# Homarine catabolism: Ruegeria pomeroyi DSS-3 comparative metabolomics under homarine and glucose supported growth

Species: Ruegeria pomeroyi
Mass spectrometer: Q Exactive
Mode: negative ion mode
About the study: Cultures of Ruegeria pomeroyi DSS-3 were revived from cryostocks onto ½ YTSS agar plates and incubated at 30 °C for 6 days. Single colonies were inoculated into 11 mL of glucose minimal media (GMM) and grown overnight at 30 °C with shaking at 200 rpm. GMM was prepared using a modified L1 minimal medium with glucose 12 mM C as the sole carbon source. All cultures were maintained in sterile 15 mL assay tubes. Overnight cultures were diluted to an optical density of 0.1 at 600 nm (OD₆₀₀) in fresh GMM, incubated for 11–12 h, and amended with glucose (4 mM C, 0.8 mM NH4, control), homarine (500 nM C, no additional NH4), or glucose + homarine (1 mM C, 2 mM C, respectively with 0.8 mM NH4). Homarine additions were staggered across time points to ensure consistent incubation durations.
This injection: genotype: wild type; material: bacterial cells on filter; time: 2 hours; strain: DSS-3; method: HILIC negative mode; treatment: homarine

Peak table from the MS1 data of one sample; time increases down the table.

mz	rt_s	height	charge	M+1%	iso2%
188.939	1382	7.2e4	-	-	-
96.044	1382	4.4e4	-	-	-
88.987	1383	7.6e4	-	-	-
192.919	1383	3.4e4	-	-	-
74.993	1384	1.4e5	-	-	-
164.065	1385	5.6e4	-	-	-
140.965	1386	6.0e4	-	-	-
222.915	1387	1.8e5	-	-	-
121.028	1387	1.1e5	-	-	-
238.889	1387	4.6e4	-	-	-
119.035	1387	4.3e4	-	-	-
172.916	1387	4.3e4	-	-	-
156.942	1388	2.6e5	-	-	-
100.984	1388	2.1e5	-	-	-
87.008	1388	1.3e5	-	-	-
178.073	1388	4.8e4	-	-	-
121.059	1388	3.4e4	-	-	-
130.040	1389	3.3e5	-	-	-
172.970	1389	9.4e4	-	-	-
148.961	1389	6.6e4	-	-	-
229.084	1389	4.9e4	-	-	-
169.061	1389	3.5e4	-	-	-
190.918	1390	4.0e4	-	-	-
174.041	1390	3.9e4	-	-	-
196.935	1391	5.9e4	-	-	-
61.017	1392	1.7e5	-	-	-
322.862	1392	3.5e4	-	-	-
61.016	1393	1.6e5	-	-	-
200.094	1393	7.1e4	-	-	-
230.068	1393	6.4e4	-	-	-
221.068	1393	6.1e4	-	-	-
244.084	1393	5.1e4	-	-	-
248.079	1393	4.3e4	-	-	-
151.070	1393	4.3e4	-	-	-
122.966	1395	1.1e5	-	-	-
180.957	1395	8.3e4	-	-	-
88.039	1395	6.1e4	-	-	-
293.176	1395	5.7e4	-	-	-
192.919	1395	5.3e4	-	-	-
164.939	1396	6.7e4	-	-	-
84.044	1396	4.9e4	-	-	-
108.056	1397	1.4e5	-	-	-
156.056	1397	6.6e4	-	-	-
103.002	1397	4.7e4	-	-	-
103.039	1397	4.6e4	-	-	-
167.065	1397	4.3e4	-	-	-
328.879	1398	5.9e4	-	-	-
128.045	1398	5.0e4	-	-	-
96.968	1399	2.2e5	-	-	-
112.998	1399	1.5e5	-	-	-
250.948	1399	9.9e4	-	-	-
123.067	1399	5.2e4	-	-	-
139.061	1399	4.3e4	-	-	-
107.043	1400	2.8e5	-	-	-
184.062	1400	1.0e5	-	-	-
61.008	1400	7.7e4	-	-	-
147.019	1400	6.7e4	-	-	-
242.105	1400	5.1e4	-	-	-
166.957	1401	1.2e5	-	-	-
198.078	1401	1.1e5	-	-	-
256.891	1401	1.1e5	-	-	-
154.959	1401	8.8e4	-	-	-
200.094	1401	7.6e4	-	-	-
61.003	1401	6.9e4	-	-	-
210.078	1401	6.9e4	-	-	-
160.909	1401	5.6e4	-	-	-
153.049	1401	3.9e4	-	-	-
118.004	1403	8.1e4	-	-	-
144.019	1403	6.7e4	-	-	-
195.088	1403	5.8e4	-	-	-
165.049	1403	5.8e4	-	-	-
240.089	1403	5.0e4	-	-	-
255.100	1404	5.0e4	-	-	-
116.927	1405	1.3e5	-	-	-
103.039	1405	5.7e4	-	-	-
186.078	1406	2.0e5	-	-	-
214.081	1406	1.2e5	-	-	-
229.084	1406	7.2e4	-	-	-
183.067	1406	6.7e4	-	-	-
63.999	1406	6.6e4	-	-	-
262.095	1406	5.5e4	-	-	-
119.048	1406	4.5e4	-	-	-
96.968	1406	2.4e5	-	-	-
84.989	1406	6.3e4	-	-	-
148.062	1406	4.6e4	-	-	-
216.052	1406	4.5e4	-	-	-
145.040	1408	4.4e4	-	-	-
213.074	1408	1.0e5	-	-	-
246.100	1408	7.8e4	-	-	-
259.095	1408	6.8e4	-	-	-
179.045	1408	5.2e4	-	-	-
78.958	1409	8.3e4	-	-	-
293.176	1409	6.4e4	-	-	-
110.024	1410	3.2e5	-	-	-
61.009	1411	1.3e5	-	-	-
80.024	1411	6.9e4	-	-	-
152.082	1411	6.2e4	-	-	-
151.025	1411	5.4e4	-	-	-
170.046	1411	5.1e4	-	-	-
194.939	1411	4.4e4	-	-	-
191.093	1413	1.3e5	-	-	-
176.065	1413	9.0e4	-	-	-
121.059	1413	8.7e4	-	-	-
151.070	1413	6.0e4	-	-	-
124.003	1413	5.5e4	-	-	-
61.017	1414	3.2e5	-	-	-
190.081	1414	7.8e4	-	-	-
185.083	1414	7.2e4	-	-	-
61.014	1414	6.4e4	-	-	-
259.095	1414	5.9e4	-	-	-
97.003	1415	2.2e5	-	-	-
108.032	1415	5.5e4	-	-	-
149.082	1417	5.4e4	-	-	-
406.902	1418	8.1e4	-	-	-
158.908	1418	7.7e4	-	-	-
271.095	1418	7.2e4	-	-	-
101.982	1418	4.8e4	-	-	-
96.976	1419	2.0e5	-	-	-
283.264	1419	7.1e4	-	-	-
242.105	1419	6.9e4	-	-	-
199.073	1419	6.8e4	-	-	-
87.027	1419	6.7e4	-	-	-
158.071	1419	6.3e4	-	-	-
215.094	1419	5.3e4	-	-	-
111.030	1419	5.0e4	-	-	-
176.082	1420	9.1e4	-	-	-
229.073	1420	6.0e4	-	-	-
114.055	1420	5.7e4	-	-	-
137.046	1421	3.6e5	-	-	-
171.067	1421	3.1e5	-	-	-
146.071	1421	2.1e5	-	-	-
216.089	1421	1.7e5	-	-	-
92.032	1421	1.5e5	-	-	-
162.078	1421	1.1e5	-	-	-
242.068	1421	1.0e5	-	-	-
174.030	1421	8.7e4	-	-	-
167.065	1421	8.0e4	-	-	-
262.095	1421	8.0e4	-	-	-
204.077	1421	7.6e4	-	-	-
200.094	1421	6.5e4	-	-	-
188.065	1421	5.4e4	-	-	-
119.048	1421	5.4e4	-	-	-
211.083	1421	5.2e4	-	-	-
157.051	1422	3.8e5	-	-	-
147.067	1422	3.6e5	-	-	-
154.061	1422	3.2e5	-	-	-
202.073	1422	2.8e5	-	-	-
87.019	1422	2.7e5	-	-	-
61.017	1422	2.1e5	-	-	-
174.067	1422	1.9e5	-	-	-
61.009	1422	1.3e5	-	-	-
164.065	1422	1.1e5	-	-	-
95.060	1422	9.9e4	-	-	-
230.104	1422	9.2e4	-	-	-
148.961	1422	8.5e4	-	-	-
122.071	1422	8.4e4	-	-	-
260.079	1422	7.9e4	-	-	-
97.011	1422	7.6e4	-	-	-
64.018	1422	7.3e4	-	-	-
163.070	1422	6.5e4	-	-	-
241.084	1422	6.2e4	-	-	-
255.100	1422	5.9e4	-	-	-
142.050	1422	5.7e4	-	-	-
159.067	1423	4.1e5	-	-	-
134.071	1423	2.1e5	-	-	-
176.057	1423	1.6e5	-	-	-
135.067	1423	1.4e5	-	-	-
328.925	1423	1.1e5	-	-	-
161.082	1423	9.7e4	-	-	-
110.037	1423	7.7e4	-	-	-
186.042	1423	5.7e4	-	-	-
227.057	1423	4.8e4	-	-	-
219.088	1424	1.6e5	-	-	-
206.068	1424	1.3e5	-	-	-
121.028	1424	9.2e4	-	-	-
80.013	1424	7.4e4	-	-	-
61.026	1424	6.0e4	-	-	-
155.056	1424	5.2e4	-	-	-
120.032	1424	5.2e4	-	-	-
61.001	1426	3.2e5	-	-	-
203.093	1426	1.3e5	-	-	-
131.045	1426	7.5e4	-	-	-
258.100	1426	6.7e4	-	-	-
87.044	1426	1.4e5	-	-	-
231.088	1426	6.6e4	-	-	-
165.066	1428	9.2e4	-	-	-
93.019	1428	9.2e4	-	-	-
248.079	1428	7.1e4	-	-	-
61.003	1428	1.0e5	-	-	-
61.036	1428	1.0e5	-	-	-
61.017	1429	1.6e5	-	-	-
214.080	1429	1.1e5	-	-	-
184.036	1429	9.2e4	-	-	-
226.073	1430	8.5e4	-	-	-
169.051	1430	7.6e4	-	-	-
234.099	1430	7.4e4	-	-	-
82.048	1430	6.2e4	-	-	-
68.024	1430	6.1e4	-	-	-
172.062	1431	1.9e5	-	-	-
190.073	1431	1.8e5	-	-	-
